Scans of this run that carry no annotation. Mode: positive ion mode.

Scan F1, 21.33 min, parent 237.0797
{{195.0333, 1000}, {116.9665, 532}, {237.0801, 134}, {134.9767, 80}}

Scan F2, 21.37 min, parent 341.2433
{{309.2720, 1000}, {291.1474, 353}, {267.2734, 186}, {281.1381, 92}, {299.0289, 75}, {323.2383, 74}, {313.2817, 56}, {227.1287, 52}, {285.2468, 51}, {199.1176, 42}, {239.0892, 39}, {207.2304, 38}, {213.1454, 38}, {171.1383, 38}}

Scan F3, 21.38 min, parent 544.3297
{{485.2567, 1000}, {104.1057, 531}, {146.9796, 120}, {544.3289, 84}, {339.2847, 68}}

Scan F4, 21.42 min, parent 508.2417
{{321.0242, 1000}, {147.1147, 426}, {155.0082, 413}, {184.0704, 213}, {104.1057, 206}, {453.1161, 158}, {223.0480, 137}, {159.0781, 94}, {239.0430, 80}, {141.0674, 71}, {397.0554, 56}, {95.0846, 50}, {251.0420, 43}, {354.2920, 41}}

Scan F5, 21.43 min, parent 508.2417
{{421.2251, 1000}, {491.2629, 328}, {462.8860, 271}, {490.3666, 257}, {453.1678, 151}, {445.2093, 120}, {423.0975, 96}, {448.3066, 91}, {447.4237, 84}, {371.1588, 79}, {466.2591, 66}, {449.2235, 61}, {499.0588, 61}, {346.2225, 60}}

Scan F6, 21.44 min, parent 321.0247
{{147.0188, 1000}, {321.0246, 753}, {165.0290, 331}, {175.0131, 221}, {241.0592, 114}, {254.9784, 49}, {239.0436, 30}}

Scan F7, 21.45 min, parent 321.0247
{{146.9547, 1000}, {241.0185, 472}, {254.9471, 192}, {175.0614, 150}, {302.8534, 93}, {208.9548, 75}, {210.9637, 73}, {223.1117, 68}, {165.0562, 61}, {238.9946, 55}, {237.0154, 49}, {161.1842, 42}, {147.9813, 31}, {249.8005, 30}}

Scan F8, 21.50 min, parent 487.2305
{{281.0326, 1000}, {235.0397, 614}, {431.1847, 89}, {217.0221, 61}}

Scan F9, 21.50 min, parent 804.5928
{{133.0842, 1000}, {177.1096, 251}, {117.0894, 171}, {184.0705, 131}, {97.1001, 59}, {131.0686, 55}, {111.1153, 41}, {221.1354, 40}}

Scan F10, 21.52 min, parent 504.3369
{{445.2630, 1000}, {504.3364, 645}, {104.1058, 390}}

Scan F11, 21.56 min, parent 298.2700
{{88.0712, 1000}, {281.2183, 229}, {280.2784, 177}, {263.2322, 74}, {211.2293, 62}, {158.1560, 58}, {194.1303, 49}, {282.0979, 46}, {220.1966, 44}, {240.2226, 43}, {238.0227, 33}, {195.1682, 32}, {237.0299, 32}}

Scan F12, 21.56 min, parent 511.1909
{{456.1327, 1000}, {455.1285, 238}, {104.1057, 133}, {184.0707, 131}, {133.0840, 71}, {106.0484, 64}, {185.0741, 55}, {167.9768, 39}, {146.9791, 38}, {186.0735, 37}}

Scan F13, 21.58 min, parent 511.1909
{{456.1563, 1000}, {494.3474, 487}, {495.3221, 458}, {455.2093, 241}, {451.2984, 99}, {327.1718, 76}, {493.4647, 66}, {504.0836, 60}, {502.9541, 48}, {184.0595, 44}, {467.5354, 41}, {425.3108, 39}, {466.3923, 39}, {468.2074, 32}}

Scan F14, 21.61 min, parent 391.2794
{{279.0641, 1000}, {148.9796, 484}, {113.1015, 202}, {261.0858, 194}, {166.9681, 129}, {373.3213, 84}, {374.2325, 36}}

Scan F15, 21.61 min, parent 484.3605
{{104.1057, 1000}, {484.3593, 910}, {105.1089, 370}, {184.0708, 119}, {185.0739, 63}, {106.1093, 53}, {186.0751, 34}}

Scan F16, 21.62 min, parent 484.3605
{{104.0576, 1000}, {105.0726, 427}, {467.3681, 400}, {466.4982, 152}, {106.0277, 108}, {184.0974, 64}, {425.3471, 55}, {424.3160, 37}, {467.9803, 31}}

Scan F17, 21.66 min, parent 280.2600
{{263.1682, 1000}, {245.1491, 414}, {184.1335, 36}}

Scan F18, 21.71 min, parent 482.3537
{{104.1057, 1000}, {482.3531, 405}, {184.0706, 162}, {124.9981, 34}}

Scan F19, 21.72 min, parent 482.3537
{{104.0793, 1000}, {465.3800, 102}, {464.3609, 71}, {423.3840, 33}}

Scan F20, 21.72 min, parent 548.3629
{{184.0705, 1000}, {104.1056, 454}, {185.0740, 193}, {105.1088, 87}, {531.3550, 82}, {462.2604, 41}}

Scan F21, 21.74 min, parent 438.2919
{{266.2804, 1000}, {284.2907, 440}, {438.2915, 201}, {420.2816, 200}, {364.2563, 126}, {155.0082, 32}}

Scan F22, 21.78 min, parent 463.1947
{{257.0301, 1000}, {193.0593, 613}, {258.0333, 475}, {163.0494, 363}, {194.0627, 244}, {161.0338, 192}, {177.0648, 175}, {179.0440, 155}, {164.0528, 115}, {211.0697, 97}, {178.0680, 92}, {432.1712, 78}, {165.0652, 77}, {162.0372, 75}}

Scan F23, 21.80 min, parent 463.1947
{{256.9792, 1000}, {257.9688, 509}, {446.3059, 76}, {432.1341, 66}, {447.1741, 53}, {243.0102, 44}, {193.0338, 39}, {177.0376, 34}, {408.2393, 34}, {179.0641, 32}, {196.9575, 31}}

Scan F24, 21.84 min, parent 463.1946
{{257.0302, 1000}, {463.1941, 720}, {193.0595, 444}, {163.0495, 172}, {179.0442, 104}, {177.0648, 79}, {161.0339, 78}, {211.0698, 77}, {197.0543, 48}, {243.0149, 42}, {165.0652, 33}}

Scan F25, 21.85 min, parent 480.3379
{{480.3378, 1000}, {104.1057, 175}, {339.2846, 132}, {240.0959, 68}, {184.0707, 45}, {181.0234, 39}, {124.9981, 7}, {308.2906, 6}}

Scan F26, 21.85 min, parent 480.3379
{{462.2993, 1000}, {339.2956, 378}, {240.0296, 268}, {104.0928, 205}, {180.9733, 181}, {421.3316, 87}, {184.0462, 74}, {419.3082, 49}, {273.0493, 31}}

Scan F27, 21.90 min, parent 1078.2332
{{616.0598, 1000}, {615.1472, 122}, {614.1554, 87}, {584.2433, 47}, {997.8907, 46}}

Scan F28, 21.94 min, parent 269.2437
{{237.1758, 1000}, {251.1806, 247}, {219.1616, 235}, {233.1953, 56}, {199.1604, 31}}

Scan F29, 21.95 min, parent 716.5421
{{133.0841, 1000}, {177.1095, 249}, {117.0894, 127}, {97.1000, 56}, {184.0705, 56}, {131.0685, 47}, {111.1154, 44}, {221.1354, 34}}

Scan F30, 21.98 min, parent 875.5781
{{438.3839, 1000}, {690.7393, 408}, {857.6671, 302}, {420.2995, 159}, {815.6989, 149}, {788.5461, 138}, {372.3849, 103}, {794.7393, 101}, {826.6307, 100}, {847.5127, 93}, {841.4021, 78}, {789.6859, 78}, {859.0012, 78}, {731.5909, 77}}

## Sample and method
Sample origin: Homo sapiens
Instrument: LTQ Orbitrap Velos
Preparation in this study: MPLEx chloroform/methanol extraction of cell monolayers; lipid (organic) phase analysed by LC-MS/MS on an LTQ Orbitrap Velos, positive mode, C18 (HSST3) column.
Strain: Calu-3
Treatment: pandemic H1N1 influenza virus (Cal04)
Time: 7 h
Extract: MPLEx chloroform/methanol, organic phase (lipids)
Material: cultured lung cells, lipid extract
Method: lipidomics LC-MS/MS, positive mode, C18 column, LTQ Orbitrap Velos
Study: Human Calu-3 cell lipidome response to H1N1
